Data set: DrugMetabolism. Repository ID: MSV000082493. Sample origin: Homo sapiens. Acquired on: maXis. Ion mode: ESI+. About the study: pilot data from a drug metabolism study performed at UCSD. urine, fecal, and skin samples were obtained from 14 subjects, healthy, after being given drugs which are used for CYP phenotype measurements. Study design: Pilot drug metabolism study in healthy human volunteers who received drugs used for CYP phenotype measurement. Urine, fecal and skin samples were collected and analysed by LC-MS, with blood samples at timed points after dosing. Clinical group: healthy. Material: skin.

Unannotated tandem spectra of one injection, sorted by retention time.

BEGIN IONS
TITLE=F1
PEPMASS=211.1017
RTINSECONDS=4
105.0295 100
105.0611 5
106.0334 11
149.0576 44
150.0553 6
END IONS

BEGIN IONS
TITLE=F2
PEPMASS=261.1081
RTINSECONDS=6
105.0282 7
142.0907 5
147.0484 7
169.1205 6
193.1607 6
209.1502 6
220.9098 7
261.1107 100
END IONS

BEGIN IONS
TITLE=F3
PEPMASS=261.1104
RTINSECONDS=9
182.9775 7
236.9358 5
237.0221 10
261.1079 100
END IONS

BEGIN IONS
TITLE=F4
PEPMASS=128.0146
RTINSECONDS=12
84.9574 3
85.9588 4
86.0616 4
86.9578 4
86.9919 5
97.0162 4
99.0238 3
100.0190 9
104.9996 11
109.0208 3
110.0023 23
110.0278 3
117.9403 3
118.0292 7
118.9989 3
123.0095 3
128.0157 100
END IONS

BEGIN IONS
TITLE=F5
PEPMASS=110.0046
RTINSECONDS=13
82.0088 100
83.0093 6
86.9882 71
87.9925 5
88.9849 7
95.0210 9
96.9854 15
97.9817 8
98.0084 23
100.0207 86
101.0255 6
105.0001 95
106.0027 14
110.0048 96
END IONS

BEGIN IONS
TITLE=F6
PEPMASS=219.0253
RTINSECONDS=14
105.0302 6
127.0390 4
149.0260 3
155.0253 6
158.9917 4
162.0002 4
170.0348 4
173.0256 4
182.0322 4
189.0052 5
191.0377 17
192.0657 5
200.0382 18
201.0041 4
207.0169 4
208.0331 4
209.0505 4
219.0252 100
END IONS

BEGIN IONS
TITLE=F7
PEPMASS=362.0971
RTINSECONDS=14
145.0470 9
163.0583 13
183.0481 10
185.0384 45
191.0374 22
192.0545 20
200.0416 18
203.0509 100
219.0133 5
263.0600 22
264.0728 11
272.0634 30
273.0800 43
279.0326 5
281.0688 27
282.0788 5
291.0364 5
362.0965 8
END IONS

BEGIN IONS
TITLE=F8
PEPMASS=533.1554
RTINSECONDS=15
191.0366 13
200.0438 10
245.0491 13
263.0572 14
264.0744 22
272.0648 36
273.0807 38
274.0822 11
279.0391 10
281.0713 50
353.0903 51
354.1078 69
355.1086 34
362.0964 100
363.0952 13
365.0956 7
425.1110 10
443.1237 55
END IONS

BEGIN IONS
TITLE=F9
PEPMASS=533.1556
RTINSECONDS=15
145.0464 8
183.0486 7
191.0372 6
200.0426 13
264.0769 15
272.0649 45
273.0811 17
274.0824 7
281.0691 50
282.0761 5
353.0894 34
354.1064 30
355.1035 14
361.0811 5
362.0955 100
365.0891 9
443.1245 31
444.1278 9
END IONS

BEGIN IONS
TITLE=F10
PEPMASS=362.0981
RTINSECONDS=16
85.0240 16
127.0371 41
145.0465 59
155.0261 16
163.0673 52
164.0560 11
185.0389 40
187.0159 11
191.0375 56
192.0518 12
200.0396 25
203.0517 100
261.0271 17
263.0544 31
272.0613 56
273.0695 32
281.0692 62
282.0750 15
END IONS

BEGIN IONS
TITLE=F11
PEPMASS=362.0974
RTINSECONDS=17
85.0208 25
97.0222 18
105.0330 15
127.0318 39
145.0469 70
163.0754 43
180.0866 14
185.0408 64
191.0354 14
200.0428 54
203.0525 100
209.0495 19
219.0184 22
261.0279 16
272.0670 63
281.0689 62
281.0995 14
283.0634 17
END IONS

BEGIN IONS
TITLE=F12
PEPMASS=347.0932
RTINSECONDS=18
153.0370 6
156.0357 5
163.0739 6
185.0286 5
189.0193 6
191.0373 5
193.0355 5
200.0416 6
209.0506 8
215.0221 6
216.9769 6
231.0837 28
245.1315 7
264.0696 7
267.0696 6
272.1190 6
281.0716 17
347.0925 100
END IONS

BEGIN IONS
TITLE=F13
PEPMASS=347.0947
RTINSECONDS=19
130.0470 8
149.0558 13
157.0006 9
173.0755 10
174.0424 9
175.1165 12
185.0394 11
231.0829 58
231.2045 11
233.0910 9
258.0597 15
266.0716 9
281.0672 8
287.9870 9
311.2335 9
330.0580 10
345.0777 13
347.0966 100
END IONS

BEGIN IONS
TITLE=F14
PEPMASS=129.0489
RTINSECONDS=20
84.0387 18
85.0203 1
85.0596 1
101.0215 1
101.0517 1
110.0062 1
112.0824 5
129.0494 100
END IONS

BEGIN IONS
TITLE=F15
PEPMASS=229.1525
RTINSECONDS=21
105.0275 3
113.9719 3
130.0508 3
133.0107 3
142.0818 6
143.0972 4
149.0585 15
151.0914 3
158.9719 3
160.9804 3
163.0250 3
176.9818 3
178.0521 3
192.0094 3
213.0384 3
215.0250 3
220.0751 3
229.1546 100
END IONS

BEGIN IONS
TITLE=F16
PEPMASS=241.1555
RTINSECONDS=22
99.0028 4
127.0091 3
131.9664 4
135.0665 4
141.9541 5
152.0665 7
160.0704 4
178.0851 6
182.0342 6
196.0950 29
196.8037 3
199.0267 6
205.0756 4
210.9307 5
213.1579 4
223.0947 8
231.0091 4
241.1536 100
END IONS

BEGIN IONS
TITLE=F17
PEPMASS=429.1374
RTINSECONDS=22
120.0299 7
127.0357 8
182.0702 7
208.0630 12
222.1501 7
245.1136 7
256.1033 7
266.0691 7
268.0870 10
268.1640 9
270.0759 11
301.1005 7
309.0683 9
312.0663 8
369.0228 7
396.3015 8
427.1865 7
429.1374 100
END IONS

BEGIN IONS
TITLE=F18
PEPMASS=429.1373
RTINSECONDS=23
113.0666 13
179.0026 7
191.0381 9
201.0195 6
209.0448 9
211.0674 8
219.0514 9
224.1048 10
224.9257 9
251.1648 7
267.1546 10
282.0179 14
291.1040 7
293.9535 8
299.0280 11
309.0745 8
370.0891 8
429.1357 100
END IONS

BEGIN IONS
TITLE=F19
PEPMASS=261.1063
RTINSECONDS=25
101.0205 54
102.0519 74
109.0594 74
110.9862 56
121.0910 67
130.0458 64
141.0140 67
163.0595 77
191.0300 72
193.0004 54
197.0021 49
198.0501 100
205.0008 44
207.1389 54
217.0888 54
224.0674 74
243.0258 67
243.1287 67
END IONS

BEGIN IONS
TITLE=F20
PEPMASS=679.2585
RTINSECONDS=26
213.0349 6
258.0603 5
283.0739 6
290.9794 7
293.0585 5
303.9747 4
337.1068 63
338.1037 10
354.0578 4
365.0071 4
365.1362 100
366.1437 26
367.1436 4
368.1047 4
377.9289 4
405.1119 6
435.3680 6
520.2876 4
END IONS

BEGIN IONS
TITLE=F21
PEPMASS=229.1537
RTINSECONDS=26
106.0263 1
134.9810 1
136.9378 1
142.0789 2
149.0551 13
160.9503 1
163.0445 1
169.9920 1
170.0814 3
176.9695 1
181.9486 1
190.9868 1
193.0313 1
194.9525 2
204.9674 1
206.9783 2
218.0277 1
229.1538 100
END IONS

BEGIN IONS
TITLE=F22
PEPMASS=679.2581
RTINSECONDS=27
262.1175 4
292.1318 4
297.9499 7
320.9857 4
337.1025 76
338.1087 15
339.1095 7
364.9576 4
364.9824 4
365.1362 100
366.1400 42
368.3083 4
388.0446 4
440.9168 5
452.5062 5
454.0703 6
470.5583 4
572.3060 4
END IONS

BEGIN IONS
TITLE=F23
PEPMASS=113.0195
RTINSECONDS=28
90.9432 23
113.0192 100
END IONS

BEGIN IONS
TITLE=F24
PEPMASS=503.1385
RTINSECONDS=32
149.0535 5
161.0157 4
163.0552 3
177.0158 3
234.0764 4
268.0705 4
269.1034 3
275.0484 3
291.0774 4
311.0310 3
337.1033 10
339.9695 7
341.0882 23
385.0829 3
399.0930 5
420.4051 3
444.8857 3
503.1355 100
END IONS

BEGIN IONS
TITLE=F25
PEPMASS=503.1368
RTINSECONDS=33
133.0433 3
154.9913 3
161.0161 6
177.0153 6
184.0782 3
243.0661 5
260.0598 4
273.0679 3
299.0264 3
337.0892 5
340.0837 4
341.0813 27
342.0967 6
358.0580 3
387.1188 3
469.1570 5
477.1689 3
503.1369 100
END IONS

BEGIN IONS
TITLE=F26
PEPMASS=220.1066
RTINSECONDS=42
95.0567 9
120.9795 10
142.0343 14
147.0203 8
154.0214 9
173.9954 6
174.9761 6
176.1150 100
181.0423 12
185.0797 7
201.0117 6
201.1137 8
203.0221 11
208.0491 7
208.9609 6
215.0383 7
220.1052 26
END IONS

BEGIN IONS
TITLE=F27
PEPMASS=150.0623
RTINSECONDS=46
103.0548 12
105.0304 88
105.9567 11
126.0386 12
127.0577 19
132.0001 15
150.0590 100
END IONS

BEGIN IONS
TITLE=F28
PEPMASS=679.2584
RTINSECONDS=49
105.0273 4
256.8750 4
284.0234 4
310.9418 4
313.0184 5
337.1032 58
338.1117 11
364.1537 3
365.0959 8
365.1378 100
366.1365 48
367.1412 8
381.9903 4
419.1224 6
469.0453 4
503.9352 3
515.1655 6
536.9930 4
END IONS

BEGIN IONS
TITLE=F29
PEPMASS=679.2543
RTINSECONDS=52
157.0708 6
238.0750 6
262.0415 10
283.0137 6
337.1057 72
338.1076 20
365.1368 100
366.1030 9
366.1397 35
389.8954 9
391.0302 8
445.1917 6
460.0475 5
502.3853 5
517.1262 8
521.0593 7
592.9409 5
604.1212 5
END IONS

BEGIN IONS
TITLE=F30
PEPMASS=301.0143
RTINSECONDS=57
95.0779 7
143.1037 6
157.0835 7
169.0822 9
186.0763 10
204.9313 7
214.0486 5
221.0589 100
222.0667 6
223.0544 31
231.0591 10
240.0013 9
260.0095 6
277.0456 7
285.0150 8
296.9612 6
299.1423 10
299.1657 8
END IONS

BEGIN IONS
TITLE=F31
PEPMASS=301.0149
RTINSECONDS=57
102.0908 5
129.0884 4
149.0530 4
157.0838 6
159.0561 4
185.0825 8
186.0890 35
200.0850 4
205.0296 5
211.0619 5
215.0245 5
221.0584 100
222.0615 34
223.0546 23
239.0835 5
256.0882 5
299.0898 7
301.0152 19
END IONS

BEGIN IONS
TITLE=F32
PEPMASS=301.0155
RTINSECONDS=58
157.0860 6
165.0971 3
185.0775 10
186.0866 29
187.0946 4
204.0265 4
221.0583 100
222.0631 10
223.0527 14
235.1095 3
243.0665 3
276.8790 3
299.1165 5
301.0181 16
END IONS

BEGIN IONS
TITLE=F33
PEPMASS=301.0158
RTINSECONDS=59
153.0526 4
157.0821 4
169.0694 5
184.0728 4
185.0769 6
186.0862 34
204.0311 7
220.0575 4
221.0576 100
222.0585 25
223.0538 22
229.0702 4
244.1880 3
244.9426 3
256.0818 4
265.0381 4
291.1078 4
301.0148 16
END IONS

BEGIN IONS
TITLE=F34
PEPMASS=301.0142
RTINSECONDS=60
157.0812 6
184.9588 3
186.0862 27
204.0291 8
221.0583 100
222.0477 4
223.0564 12
249.0112 3
260.0424 3
301.0138 17
END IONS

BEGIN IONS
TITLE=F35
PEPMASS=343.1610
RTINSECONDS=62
105.0275 5
145.0449 4
163.0733 100
164.0774 20
202.9221 3
211.0947 4
223.0934 4
231.0499 4
232.0237 6
238.0778 4
247.9842 6
255.0381 5
282.8872 5
283.0994 5
303.0255 5
318.9916 5
334.1241 4
341.2668 17
END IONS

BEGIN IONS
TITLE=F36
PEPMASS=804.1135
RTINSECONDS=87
183.0976 100
184.1003 10
184.1192 8
267.1513 8
302.0840 8
365.1386 8
425.3686 10
449.5427 9
468.4156 7
535.0573 10
549.0313 8
593.8091 7
622.9806 8
642.9454 7
644.0161 21
646.9534 7
708.9713 9
713.9897 7
END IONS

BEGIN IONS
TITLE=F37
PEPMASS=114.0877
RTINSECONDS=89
90.9432 10
100.9375 4
114.0877 100
END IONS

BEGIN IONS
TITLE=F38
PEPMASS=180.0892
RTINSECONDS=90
85.0578 6
97.0240 6
105.0670 7
124.9888 6
139.9751 7
147.0095 8
157.0419 13
157.9707 6
159.0345 7
162.0753 23
163.0755 9
168.0878 6
169.9857 6
171.0854 100
175.0235 6
180.0881 73
END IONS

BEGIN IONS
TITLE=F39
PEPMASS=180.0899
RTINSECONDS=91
108.9920 5
109.0371 10
143.1064 12
145.0692 5
148.0339 4
159.0325 7
161.0522 6
162.0775 10
163.0247 7
167.0406 6
171.0812 100
180.0900 39
END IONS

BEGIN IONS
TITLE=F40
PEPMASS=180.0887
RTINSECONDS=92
108.0923 9
115.0002 6
125.0904 11
137.0656 6
142.0557 8
143.9790 6
149.0085 6
150.0677 6
161.0569 7
162.0773 14
164.9892 8
167.0692 7
169.0600 8
171.0836 100
171.8006 6
172.9361 6
173.0902 8
180.0883 77
END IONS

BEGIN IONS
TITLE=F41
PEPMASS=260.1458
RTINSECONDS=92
85.0593 13
125.0930 62
136.9258 19
137.0509 16
143.1033 96
170.9546 20
171.0357 14
171.0820 78
173.0420 24
177.1604 25
180.0892 100
187.9939 22
203.1041 24
203.1671 16
209.0382 29
217.0703 36
243.0453 24
244.8840 18
END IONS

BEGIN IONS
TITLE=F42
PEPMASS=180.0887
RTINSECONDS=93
125.0909 6
154.0371 7
171.0836 100
180.0899 68
END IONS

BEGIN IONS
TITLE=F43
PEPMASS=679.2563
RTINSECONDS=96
137.0255 5
157.0576 4
310.0558 4
337.1039 47
338.1071 12
365.1358 100
366.1115 5
366.1438 24
367.1417 4
411.8882 3
552.9799 5
584.9800 4
622.9991 3
669.8444 3
END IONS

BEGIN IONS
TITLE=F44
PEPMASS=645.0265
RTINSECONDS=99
115.0305 33
149.0554 65
284.9250 33
335.1841 38
337.1052 39
342.0070 34
365.1303 38
366.1378 27
398.8092 26
435.2367 25
471.1107 48
483.0274 25
503.8836 25
518.7918 26
566.0508 24
587.9577 24
641.5052 44
645.0181 100
END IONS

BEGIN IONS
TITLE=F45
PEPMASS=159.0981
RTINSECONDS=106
97.0601 29
98.0641 10
99.0741 6
106.9857 8
113.0926 6
117.9515 6
123.0770 7
125.0043 13
141.0887 100
142.0921 14
143.1904 5
146.9577 5
END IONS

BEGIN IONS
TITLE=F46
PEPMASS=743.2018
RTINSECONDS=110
127.0326 6
151.0318 6
244.9699 6
247.0310 9
289.0629 5
334.9949 6
360.8359 7
370.0958 11
383.0950 100
384.1001 22
384.1509 8
385.0548 8
385.0991 14
465.9442 8
475.2193 8
534.0860 5
588.9970 5
651.1002 6
END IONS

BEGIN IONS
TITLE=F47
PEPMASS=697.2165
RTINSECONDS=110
146.0600 7
183.0929 5
283.0578 5
334.1015 5
337.0374 6
337.1042 100
338.0641 5
338.1102 30
339.1156 5
365.1299 4
380.9378 5
383.0983 30
411.2258 6
445.9912 5
505.1697 5
527.0238 4
608.6473 5
639.4706 5
END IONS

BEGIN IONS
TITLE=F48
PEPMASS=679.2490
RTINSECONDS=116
317.0677 4
337.1057 40
338.1072 4
339.1329 3
365.1360 100
366.1381 25
367.1447 3
467.1989 5
677.7041 3
END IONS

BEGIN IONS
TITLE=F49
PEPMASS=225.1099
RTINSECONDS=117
123.0374 7
131.9725 7
142.0088 10
153.0912 5
178.0301 6
180.0085 9
186.0230 6
189.1243 6
193.0483 6
201.0517 12
207.1018 7
213.9664 6
225.1092 100
END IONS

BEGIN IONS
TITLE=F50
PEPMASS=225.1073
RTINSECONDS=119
86.0614 11
95.0822 10
98.9709 6
115.9624 11
166.0559 7
169.9524 10
193.9895 6
203.0406 10
207.0947 5
209.0807 7
209.1604 9
225.1069 100
END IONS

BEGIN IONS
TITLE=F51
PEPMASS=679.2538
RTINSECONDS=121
207.9763 3
209.1501 4
277.9410 4
337.1039 48
338.1086 9
340.1202 5
343.0976 3
365.1355 100
366.1387 25
396.0114 4
447.1153 4
456.5163 3
496.4945 5
505.5450 3
END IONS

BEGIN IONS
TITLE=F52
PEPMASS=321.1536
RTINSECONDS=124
90.0489 5
189.0532 5
208.0201 7
215.0202 7
232.0925 5
241.0405 5
255.0186 5
261.0249 5
268.1266 6
274.1335 8
276.0834 5
303.1372 61
304.1427 15
305.1507 5
321.1507 100
END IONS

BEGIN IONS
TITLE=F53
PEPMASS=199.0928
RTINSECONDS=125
99.0379 7
126.0608 6
137.0914 9
138.0394 6
139.0741 14
150.0421 10
153.0476 8
153.0799 8
156.9610 6
158.9557 5
169.9502 8
176.0070 5
182.9572 7
188.0462 9
199.0921 100
END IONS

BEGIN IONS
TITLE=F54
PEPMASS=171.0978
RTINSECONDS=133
109.0210 7
111.0842 6
122.0165 6
124.0798 4
125.9627 5
127.0258 7
130.0058 7
134.9312 5
142.0535 9
145.0266 8
153.0877 20
155.1022 7
163.0137 6
171.0967 100
END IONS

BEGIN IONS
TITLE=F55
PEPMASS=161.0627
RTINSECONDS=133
89.9334 8
97.0623 6
129.9500 5
138.0428 10
139.0507 12
148.0531 10
155.0609 6
161.0637 100
END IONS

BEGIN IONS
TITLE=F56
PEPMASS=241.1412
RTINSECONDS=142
95.0331 6
99.0744 7
123.0747 4
126.0447 6
142.9733 5
143.0992 8
145.0500 7
147.0792 6
153.0939 7
167.0721 7
181.0567 5
189.0955 5
194.0856 7
197.0392 7
201.1447 6
207.1036 12
217.1238 5
241.1398 100
END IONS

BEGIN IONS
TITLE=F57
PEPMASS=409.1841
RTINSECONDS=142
115.0635 6
116.9782 7
127.0678 6
139.0687 7
151.0506 6
165.0904 7
181.1235 7
211.0917 7
225.9963 7
265.0115 7
290.1177 8
299.2007 8
318.1347 7
320.1121 7
331.0733 8
391.1878 7
407.1894 37
409.1834 100
END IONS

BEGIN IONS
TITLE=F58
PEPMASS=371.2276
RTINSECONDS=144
89.0538 71
127.0338 9
133.0819 100
134.0843 12
137.0560 10
149.0551 9
149.0941 8
177.1145 31
239.1658 9
253.9095 9
269.0663 10
290.0968 11
327.2422 12
345.1305 10
351.1896 9
360.0162 9
369.1925 28
371.2314 71
END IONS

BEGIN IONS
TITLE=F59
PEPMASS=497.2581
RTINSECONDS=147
97.0944 10
154.9726 9
181.0493 11
277.1004 15
279.0456 7
283.1496 28
284.1583 12
309.1346 13
315.0855 12
337.1021 8
343.1089 11
351.1372 8
453.2084 15
479.2433 11
480.2529 10
495.1521 11
495.2384 18
497.2554 100
END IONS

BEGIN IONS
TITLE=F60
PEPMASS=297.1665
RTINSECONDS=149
102.0889 5
121.0576 10
135.0442 4
137.0962 5
141.0873 5
143.0699 5
167.0681 5
178.0856 6
184.0792 6
190.1179 4
193.0774 7
203.1120 5
263.0763 6
279.1438 5
281.0840 10
295.1254 5
295.1564 7
297.1667 100
END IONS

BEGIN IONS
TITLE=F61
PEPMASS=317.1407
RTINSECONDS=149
105.0304 8
137.0560 12
149.0133 3
149.0578 100
150.0605 11
174.1000 7
175.0710 3
224.0961 4
271.0940 6
287.1161 5
306.1555 4
315.1211 3
END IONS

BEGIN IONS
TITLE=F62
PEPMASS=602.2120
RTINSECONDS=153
167.0694 5
219.1021 4
237.1122 3
249.1114 100
250.1157 19
251.1269 5
267.1228 23
363.1319 3
365.1379 3
387.1797 6
405.1957 5
495.1629 4
521.1849 18
521.6855 8
522.1921 5
599.3259 15
600.3315 4
602.2109 42
END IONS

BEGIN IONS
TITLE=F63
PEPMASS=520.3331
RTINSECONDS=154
89.0573 20
133.0847 37
134.0839 24
177.0957 21
177.1115 26
189.0852 16
201.0877 13
207.0975 21
219.0986 100
251.1277 13
265.1433 28
267.1592 40
268.0835 14
335.0915 19
337.1110 36
503.2986 66
504.3147 30
520.3366 89
END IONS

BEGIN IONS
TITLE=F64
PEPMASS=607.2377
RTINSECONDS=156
125.0546 3
145.0443 3
245.1326 3
293.1380 6
309.1649 2
313.1341 3
323.1469 6
337.1101 9
350.1582 3
351.1737 3
361.1261 2
365.1354 13
367.1647 3
431.1800 2
445.1693 3
604.2146 5
605.2197 10
607.2338 100
END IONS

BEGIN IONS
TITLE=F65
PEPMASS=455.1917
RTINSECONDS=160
81.0276 10
85.0243 17
103.0353 32
107.0442 19
109.0263 18
127.0356 100
145.0468 38
149.0566 7
149.0921 10
155.0661 8
187.0558 13
198.1259 11
210.0846 8
227.0865 8
257.1148 8
271.0653 9
275.1258 12
453.2464 18
END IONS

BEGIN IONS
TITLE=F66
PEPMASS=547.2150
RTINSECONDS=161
127.0395 4
174.1232 2
207.0632 5
233.0738 6
246.1424 2
306.1297 2
307.1511 9
309.3637 3
323.1488 2
337.1060 31
337.1505 4
338.1107 3
339.1119 2
363.2411 2
544.2065 4
544.7076 3
545.2070 6
547.2137 100
END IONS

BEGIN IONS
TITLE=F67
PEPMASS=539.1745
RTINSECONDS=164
137.0615 1
165.0869 1
167.0695 1
181.0477 2
211.0927 4
212.0992 2
267.1559 13
268.1605 3
291.1246 2
293.1371 2
297.1663 2
329.0838 7
337.1073 2
363.1707 1
477.1637 2
478.1837 2
479.1533 2
539.1739 100
END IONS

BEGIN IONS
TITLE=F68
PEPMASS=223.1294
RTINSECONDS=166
81.0285 2
97.0610 2
101.0531 4
105.0285 6
149.0759 3
149.0973 2
153.0177 2
160.9908 2
163.1092 3
167.0368 2
179.1101 2
189.0923 2
193.0807 4
202.0514 2
207.1372 6
208.0442 2
214.1173 3
223.1299 100
END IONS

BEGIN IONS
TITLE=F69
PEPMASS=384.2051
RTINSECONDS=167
89.0521 5
129.0487 5
133.0879 4
160.9873 6
173.0741 6
193.0834 5
239.0623 8
240.1195 5
247.1356 5
267.1249 8
283.0516 5
307.1543 4
348.0962 6
349.1609 10
365.2279 6
381.6928 13
382.1744 6
384.2047 100
END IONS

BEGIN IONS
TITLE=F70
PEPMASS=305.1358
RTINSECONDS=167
103.0367 8
109.0232 7
123.1163 7
137.0563 8
157.0310 9
163.0484 7
168.0546 8
174.1209 12
189.1093 8
192.1128 8
193.1019 8
232.0648 8
238.1102 10
239.0363 11
272.8394 9
303.1244 12
303.1973 15
305.1381 100
END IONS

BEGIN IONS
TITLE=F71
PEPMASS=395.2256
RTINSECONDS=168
89.0559 50
133.0811 68
134.0759 17
144.0751 47
165.0855 16
166.0917 73
177.1079 20
188.1030 100
209.0471 18
211.0931 89
221.1373 30
263.0762 27
282.0917 19
283.1729 39
305.0910 16
393.1131 16
393.1591 51
393.1907 81
END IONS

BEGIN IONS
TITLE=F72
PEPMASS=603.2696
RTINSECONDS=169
227.0588 4
245.0684 12
263.0797 11
415.1647 100
416.1680 20
417.1675 4
END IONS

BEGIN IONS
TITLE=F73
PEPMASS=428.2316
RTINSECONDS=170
89.0541 7
123.0750 3
133.0812 7
153.0925 6
166.0944 8
175.1905 4
183.1013 4
232.0782 4
298.1540 4
345.0371 4
355.1253 4
395.0683 4
417.0854 4
417.2498 4
425.2353 6
425.7193 6
426.2161 10
428.2298 100
END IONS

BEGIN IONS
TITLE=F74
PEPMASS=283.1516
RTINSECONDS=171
99.0380 7
100.0415 9
107.0842 8
123.0104 8
163.1099 10
171.0919 7
179.0000 7
183.0938 11
184.1439 7
189.0847 8
201.0969 10
207.0990 8
214.0869 7
247.1248 8
261.0482 8
271.1173 8
281.1130 8
283.1509 100
END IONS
